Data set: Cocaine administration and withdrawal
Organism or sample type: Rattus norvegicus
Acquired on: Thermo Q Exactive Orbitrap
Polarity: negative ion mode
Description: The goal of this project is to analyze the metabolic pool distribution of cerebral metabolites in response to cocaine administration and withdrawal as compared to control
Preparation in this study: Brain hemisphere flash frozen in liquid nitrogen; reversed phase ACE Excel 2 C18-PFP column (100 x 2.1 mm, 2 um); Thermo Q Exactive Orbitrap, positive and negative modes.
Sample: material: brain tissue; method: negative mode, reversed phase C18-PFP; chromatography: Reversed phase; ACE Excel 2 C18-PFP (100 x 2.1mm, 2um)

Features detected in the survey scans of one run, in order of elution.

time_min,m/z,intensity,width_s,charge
0.54,380.1,6.3e3,2,1
0.55,422.1,6.8e3,3,-
0.56,205.0,3.3e4,2,1
0.56,191.0,1.2e4,2,1
0.56,237.0,1.0e4,2,-
0.56,304.0,5.8e3,2,-
0.56,276.1,5.8e3,3,-
0.56,233.1,5.6e3,2,-
0.57,579.1,9.6e3,3,1
0.58,89.1,1.3e4,3,-
0.58,603.0,5.6e3,2,-
0.59,562.5,3.2e4,2,-
0.59,519.0,2.6e4,4,-
0.59,319.1,2.5e4,2,-
0.59,552.7,1.9e4,2,-
0.59,560.1,1.6e4,2,-
0.59,538.5,1.3e4,4,-
0.59,650.8,8.7e3,3,-
0.59,877.2,7.3e3,3,-
0.60,472.0,4.4e4,2,-
0.60,161.1,4.3e4,2,-
0.60,85.1,3.1e4,2,-
0.60,327.0,2.0e4,2,-
0.60,400.1,1.5e4,3,-
0.60,569.7,1.5e4,2,-
0.60,593.8,1.5e4,2,-
0.60,153.0,1.4e4,3,-
0.60,401.1,1.3e4,2,-
0.60,416.9,1.3e4,2,-
0.60,461.1,1.1e4,2,-
0.60,561.0,1.0e4,3,-
0.60,261.1,8.8e3,4,-
0.60,601.0,8.7e3,2,-
0.60,514.7,7.4e3,2,-
0.60,299.2,7.0e3,3,-
0.60,155.2,6.0e3,4,-
0.61,528.7,3.3e4,3,-
0.61,199.1,2.0e4,3,-
0.61,484.8,1.7e4,3,-
0.61,586.3,1.6e4,4,-
0.61,605.5,1.5e4,2,-
0.61,424.8,1.3e4,2,-
0.61,727.6,1.1e4,1,-
0.61,626.6,9.5e3,2,-
0.61,219.2,8.4e3,3,-
0.61,573.6,2.3e4,2,-
0.61,157.0,2.2e4,4,-
0.61,429.9,2.1e4,2,-
0.61,260.1,2.0e4,3,-
0.61,574.8,1.9e4,2,-
0.61,616.6,1.8e4,2,1
0.61,636.9,1.7e4,2,1
0.61,254.1,1.4e4,2,-
0.61,446.8,1.4e4,2,-
0.61,647.7,1.4e4,2,-
0.61,558.9,1.2e4,1,-
0.61,770.7,1.0e4,2,-
0.61,734.8,9.2e3,2,1
0.61,409.3,8.1e3,1,-
0.61,981.7,7.3e3,1,-
0.61,114.1,6.5e3,2,-
0.62,475.8,4.3e4,2,-
0.62,241.2,3.9e4,2,-
0.62,666.8,3.9e4,2,-
0.62,592.0,3.0e4,3,1
0.62,420.9,2.8e4,2,-
0.62,281.1,2.3e4,2,-
0.62,406.0,1.8e4,2,-
0.62,190.1,1.7e4,2,-
0.62,659.9,1.4e4,2,-
0.62,351.1,1.3e4,2,-
0.62,609.9,1.3e4,1,-
0.62,774.9,1.2e4,2,-
0.62,853.0,8.4e3,2,-
0.62,162.1,7.0e3,2,-
0.62,848.6,6.8e3,1,-
0.62,904.9,6.2e3,2,-
0.63,287.0,4.4e4,3,-
0.63,193.1,3.7e4,2,-
0.63,364.9,3.3e4,2,-
0.63,515.8,3.3e4,4,-
0.63,565.0,3.2e4,5,-
0.63,257.0,3.0e4,4,-
0.63,160.1,2.8e4,2,-
0.63,159.1,2.7e4,2,-
0.63,220.1,2.2e4,2,-
0.63,154.1,2.1e4,2,-
0.63,658.9,1.6e4,2,-
0.63,207.1,2.4e4,4,-
0.63,712.0,1.9e4,2,-
0.63,302.1,1.8e4,6,-
0.63,232.1,1.4e4,1,-
0.63,253.0,1.3e4,3,-
0.63,498.0,7.6e3,2,-
0.64,413.1,2.3e4,3,-
0.64,315.1,2.3e4,2,-
0.64,204.0,2.3e4,2,-
0.65,208.0,3.5e4,4,-
0.65,271.0,3.4e4,2,-
0.65,164.1,2.8e4,2,-
0.65,200.1,2.7e4,5,-
0.65,217.1,2.5e4,4,-
0.65,492.0,2.0e4,2,-
0.65,472.9,1.9e4,3,-
0.65,358.0,1.7e4,3,-
0.65,283.0,4.1e4,3,-
0.65,250.8,4.1e4,4,-
0.65,189.0,4.0e4,2,-
0.65,224.0,3.9e4,3,-
0.65,388.9,3.6e4,3,1
0.65,329.9,3.6e4,2,-
0.65,183.0,3.4e4,4,-
0.65,292.1,3.4e4,2,-
0.65,694.0,3.2e4,3,-
0.65,666.2,3.0e4,2,-
0.65,272.0,3.0e4,2,-
0.65,273.0,3.0e4,2,-
0.65,875.7,2.8e4,2,-
0.65,288.0,2.7e4,4,-
0.65,923.7,2.7e4,3,-
0.65,687.6,2.6e4,4,1
0.65,172.0,2.6e4,4,-
0.65,997.4,2.6e4,2,-
0.65,628.1,2.6e4,2,-
0.65,507.9,2.5e4,5,-
0.65,951.1,2.5e4,4,-
0.65,494.0,2.5e4,3,-
0.65,495.1,2.5e4,3,-
0.65,644.8,2.4e4,4,-
0.65,550.9,2.4e4,2,-
0.65,407.8,2.4e4,4,-
0.65,779.7,2.3e4,3,1
0.65,328.1,2.3e4,4,-
0.65,750.2,2.3e4,4,-
0.65,708.8,2.3e4,7,-
0.65,513.8,2.3e4,4,-
0.65,563.9,2.2e4,2,-
0.65,560.9,2.2e4,1,-
0.65,580.0,2.2e4,3,-
0.65,557.7,2.1e4,3,-
0.65,532.8,2.1e4,4,-
0.65,434.9,2.1e4,5,-
0.65,631.7,2.1e4,3,-
0.65,548.8,2.0e4,3,-
0.65,583.9,2.0e4,3,-
0.65,845.1,1.9e4,2,-
0.65,614.1,1.9e4,4,-
0.65,501.8,1.8e4,7,-
0.65,486.8,1.8e4,3,-
0.65,732.8,1.8e4,3,-
0.65,713.7,1.8e4,3,-
0.65,839.8,1.7e4,2,-
0.65,798.3,1.7e4,3,-
0.65,999.6,1.7e4,4,-
0.65,392.9,1.7e4,5,-
0.65,918.5,1.5e4,2,-
0.65,814.8,1.5e4,5,-
0.65,654.6,1.3e4,2,-
0.66,228.9,4.2e4,3,-
0.66,201.0,4.2e4,4,-
0.66,504.7,4.1e4,3,-
0.66,448.9,3.5e4,4,-
0.66,404.9,3.5e4,3,-
0.66,432.9,3.1e4,3,-
0.66,482.8,3.1e4,2,-
0.66,804.1,3.1e4,2,1
0.66,313.1,3.1e4,3,-
0.66,488.8,3.0e4,3,-
0.66,323.9,2.9e4,2,-
0.66,663.9,2.8e4,3,-
0.66,472.6,2.8e4,2,-
0.66,457.9,2.8e4,3,-
0.66,913.7,2.8e4,3,-
0.66,793.6,2.7e4,2,-
0.66,860.3,2.7e4,3,-
0.66,743.0,2.6e4,3,-
0.66,549.8,2.6e4,4,-
0.66,705.8,2.5e4,3,-
0.66,962.6,2.5e4,3,-
0.66,635.9,2.4e4,2,-
0.66,559.9,2.4e4,2,-
0.66,968.2,2.4e4,2,-
0.66,529.8,2.3e4,2,-
0.66,743.8,2.3e4,4,-
0.66,760.0,2.3e4,3,-
0.66,626.7,2.2e4,3,-
0.66,371.1,2.2e4,2,-
0.66,542.7,2.2e4,3,-
0.66,519.8,2.1e4,3,-
0.66,517.8,2.1e4,4,-
0.66,464.8,2.1e4,2,-
0.66,786.5,2.1e4,4,-
0.66,635.0,2.1e4,4,-
0.66,655.8,2.1e4,3,-
0.66,703.9,2.0e4,4,-
0.66,775.7,2.0e4,3,-
0.66,295.0,2.0e4,2,-
0.66,685.9,2.0e4,4,1
0.66,782.4,2.0e4,3,-
0.66,527.9,2.0e4,3,-
0.66,689.9,2.0e4,3,-
0.66,741.4,1.9e4,3,-
0.66,526.9,1.9e4,4,-
0.66,620.7,1.9e4,3,-
0.66,991.3,1.8e4,5,-
0.66,771.8,1.8e4,4,-
0.66,601.7,1.8e4,3,-
0.66,428.9,1.8e4,4,-
0.66,769.9,1.8e4,2,-
0.66,884.9,1.8e4,4,-
0.66,776.7,1.8e4,4,-
0.66,339.1,1.8e4,4,-
0.66,634.0,1.7e4,4,-
0.66,894.9,1.7e4,4,-
0.66,817.8,1.7e4,3,-
0.66,813.5,1.7e4,4,-
0.66,362.0,1.7e4,6,-
0.66,852.4,1.7e4,4,-
0.66,370.0,1.6e4,4,-
0.66,417.9,1.6e4,4,-
0.66,530.8,1.6e4,2,-
0.66,568.8,1.6e4,3,-
0.66,566.0,1.6e4,2,-
0.66,163.0,1.5e4,4,-
0.66,512.9,1.5e4,4,-
0.66,556.0,1.5e4,2,-
0.66,608.9,1.5e4,4,-
0.66,649.9,1.4e4,4,-
0.66,662.2,1.4e4,2,-
0.66,256.2,1.4e4,4,-
0.66,490.9,1.4e4,2,-
0.66,532.0,1.4e4,4,-
0.66,481.0,1.2e4,5,-
0.66,504.0,1.1e4,5,-
0.67,920.0,3.4e4,3,-
0.67,835.9,3.4e4,4,-
0.67,691.1,3.3e4,2,-
0.67,612.1,2.9e4,4,1
0.67,878.0,2.7e4,2,-
0.67,438.9,2.7e4,3,-
0.67,679.5,2.6e4,3,-
0.67,582.4,2.6e4,3,-
0.67,737.9,2.6e4,3,-
0.67,551.7,2.6e4,3,-
0.67,396.0,2.5e4,4,-
0.67,701.7,2.4e4,4,-
0.67,492.8,2.4e4,2,-
0.67,303.0,2.4e4,4,-
0.67,202.0,2.4e4,4,-
0.67,724.5,2.4e4,2,-
0.67,837.4,2.4e4,3,-
0.67,505.8,2.4e4,4,-
0.67,932.7,2.4e4,3,-
0.67,759.1,2.3e4,3,-
0.67,523.2,2.3e4,2,-
0.67,547.9,2.3e4,4,-
0.67,657.8,2.3e4,2,-
0.67,827.3,2.3e4,3,-
0.67,958.1,2.3e4,4,-
0.67,754.0,2.3e4,2,-
0.67,784.7,2.2e4,3,-
0.67,868.6,2.2e4,2,-
0.67,867.0,2.2e4,2,-
0.67,312.0,2.2e4,3,-
0.67,296.0,2.2e4,2,-
0.67,791.7,2.2e4,2,-
0.67,561.8,2.1e4,2,-
0.67,748.9,2.1e4,3,-
0.67,598.5,2.1e4,2,-
0.67,458.8,2.1e4,3,-
0.67,449.9,2.1e4,3,-
0.67,705.0,2.1e4,4,-
0.67,623.2,2.1e4,5,-
0.67,908.5,2.1e4,4,-
0.67,501.1,2.1e4,4,-
0.67,905.5,2.0e4,3,-
0.67,715.8,2.0e4,2,-
0.67,909.5,2.0e4,3,-
0.67,573.6,2.0e4,3,-
0.67,541.6,2.0e4,3,-
0.67,953.8,2.0e4,4,-
0.67,709.8,2.0e4,4,-
0.67,842.0,2.0e4,4,-
0.67,906.3,2.0e4,3,-
0.67,554.9,2.0e4,2,-
0.67,619.8,2.0e4,2,-
0.67,974.5,1.9e4,4,-
0.67,891.6,1.9e4,3,-
0.67,731.8,1.9e4,2,-
0.67,464.1,1.9e4,4,-
0.67,858.8,1.9e4,2,-
0.67,563.0,1.9e4,3,-
0.67,470.8,1.9e4,3,-
0.67,445.8,1.8e4,4,-
0.67,282.1,1.8e4,4,-
0.67,362.9,1.8e4,5,-
0.67,541.0,1.8e4,2,-
0.67,424.0,1.8e4,5,-
0.67,966.1,1.8e4,3,-
0.67,591.8,1.8e4,4,-
0.67,890.6,1.8e4,4,-
0.67,609.5,1.7e4,3,-
0.67,414.0,1.7e4,5,-
0.67,524.0,1.7e4,4,-
0.67,824.9,1.7e4,2,-
0.67,818.9,1.7e4,3,-
0.67,416.9,1.6e4,4,-
0.67,940.2,1.6e4,2,-
0.67,988.0,1.6e4,2,-
0.67,987.2,1.6e4,3,-
0.67,939.2,1.6e4,2,-
0.67,460.0,1.6e4,3,-
0.67,898.9,1.6e4,2,-
0.67,212.1,1.6e4,4,-
0.67,851.0,1.5e4,3,-
0.67,651.9,1.5e4,4,-
0.67,574.8,1.5e4,4,-
0.67,763.7,1.5e4,4,-
0.67,630.7,1.5e4,5,-
0.67,765.6,1.5e4,2,-
0.67,479.5,1.4e4,3,-
0.67,887.6,1.4e4,3,-
0.67,816.8,1.4e4,2,-
0.67,726.1,1.4e4,4,-
0.67,789.9,1.4e4,4,-
0.67,752.9,1.4e4,5,-
0.67,600.9,1.3e4,4,-
0.67,538.0,1.3e4,4,-
0.67,477.9,1.3e4,4,-
0.67,380.1,1.2e4,5,-
0.67,383.0,3.5e4,3,1
0.67,285.0,3.1e4,3,-
0.67,314.0,2.8e4,3,-
0.67,896.9,2.7e4,4,-
0.67,901.3,2.7e4,3,-
0.67,992.8,2.7e4,3,-
0.67,881.9,2.6e4,2,-
0.67,274.0,2.6e4,3,-
0.67,438.0,2.6e4,3,-
0.67,861.3,2.6e4,3,-
0.67,572.8,2.6e4,3,-
0.67,425.9,2.6e4,3,-
0.67,444.9,2.5e4,3,-
0.67,485.8,2.5e4,4,-
0.67,489.9,2.4e4,3,-
0.67,713.0,2.4e4,4,-
0.67,628.9,2.4e4,4,-
0.67,364.1,2.3e4,4,-
0.67,230.0,2.3e4,3,-
0.67,415.9,2.3e4,3,-
0.67,473.5,2.3e4,3,-
0.67,524.8,2.3e4,6,-
0.67,957.2,2.3e4,3,-
0.67,801.0,2.2e4,3,-
0.67,791.0,2.2e4,4,-
0.67,842.8,2.2e4,3,-
0.67,662.9,2.2e4,3,-
0.67,967.5,2.2e4,4,-
0.67,886.0,2.1e4,3,-
0.67,671.8,2.1e4,3,-
0.67,597.4,2.1e4,4,-
0.67,853.9,2.0e4,4,-
0.67,481.9,1.9e4,4,-
0.67,545.2,1.9e4,4,-
0.67,811.8,1.9e4,2,-
0.67,615.7,1.9e4,4,-
0.67,537.0,1.9e4,4,-
0.67,845.8,1.9e4,3,-
0.67,579.3,1.9e4,2,-
0.67,407.0,1.8e4,4,-
0.67,487.9,1.8e4,2,-
0.67,764.8,1.8e4,4,-
0.67,862.9,1.7e4,2,-
0.67,418.9,1.7e4,3,-
0.67,907.9,1.7e4,4,-
0.67,624.3,1.7e4,2,-
0.67,656.8,1.7e4,4,-
0.67,717.6,1.6e4,5,-
0.67,570.8,1.6e4,2,-
0.67,576.9,1.6e4,3,-
0.67,850.1,1.6e4,6,-
0.67,916.3,1.6e4,2,-
0.67,998.6,1.6e4,2,-
0.67,320.9,1.5e4,3,-
0.67,356.0,1.5e4,4,-
0.67,661.6,1.4e4,4,-
0.67,906.9,1.4e4,5,-
0.67,561.3,1.4e4,3,-
0.67,864.9,1.1e4,4,-
0.68,270.0,4.0e4,3,-
0.68,105.1,4.0e4,3,-
0.68,252.1,3.8e4,3,-
0.68,442.0,3.8e4,3,-
0.68,960.4,3.8e4,2,-
0.68,370.9,3.8e4,4,-
0.68,955.8,3.6e4,3,-
0.68,317.1,3.3e4,4,-
0.68,943.5,2.9e4,3,-
0.68,434.1,2.8e4,2,-
0.68,116.1,2.5e4,3,-
